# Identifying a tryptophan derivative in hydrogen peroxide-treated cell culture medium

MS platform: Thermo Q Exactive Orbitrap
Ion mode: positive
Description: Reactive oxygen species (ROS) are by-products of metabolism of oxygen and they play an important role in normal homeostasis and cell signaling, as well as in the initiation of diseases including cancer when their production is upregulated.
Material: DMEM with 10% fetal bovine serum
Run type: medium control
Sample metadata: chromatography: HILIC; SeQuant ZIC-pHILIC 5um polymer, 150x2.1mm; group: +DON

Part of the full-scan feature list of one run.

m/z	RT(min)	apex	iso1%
166.6756	6.88	3.9e4	-
141.0656	6.88	3.8e4	-
166.2020	6.91	4.4e5	-
176.2398	6.91	3.4e5	-
129.1305	6.91	3.3e5	-
129.0772	6.91	3.3e5	-
175.9854	6.91	3.1e5	-
98.0717	6.91	2.9e5	-
220.0766	6.91	2.8e5	-
268.1030	6.91	2.4e5	-
120.1522	6.91	2.0e5	-
220.1171	6.91	1.7e5	-
110.0780	6.91	1.3e5	-
121.0779	6.91	1.3e5	-
305.1232	6.91	1.2e5	-
122.0712	6.91	1.2e5	-
129.1840	6.91	1.1e5	-
129.0244	6.91	9.9e4	-
163.0978	6.91	6.5e4	-
229.0576	6.91	6.2e4	-
342.1583	6.91	5.8e4	-
152.0815	6.91	5.8e4	-
151.0607	6.91	4.4e4	-
166.9799	6.91	4.4e4	-
165.4990	6.91	4.3e4	-
168.0684	6.91	3.8e4	-
204.1223	6.93	3.0e5	-
284.1246	6.93	1.1e5	-
210.0133	6.93	5.4e4	-
347.1339	6.93	5.2e4	-
204.0414	6.93	4.4e4	-
407.1370	6.93	4.2e4	-
81.0453	6.93	3.9e4	-
253.1175	6.93	3.8e4	-
180.1590	6.93	3.8e4	-
153.9986	6.93	3.7e4	-
208.1174	6.95	1.2e5	-
218.0710	6.97	6.8e4	-
75.1004	6.97	5.1e4	-
137.0807	6.99	7.2e4	-
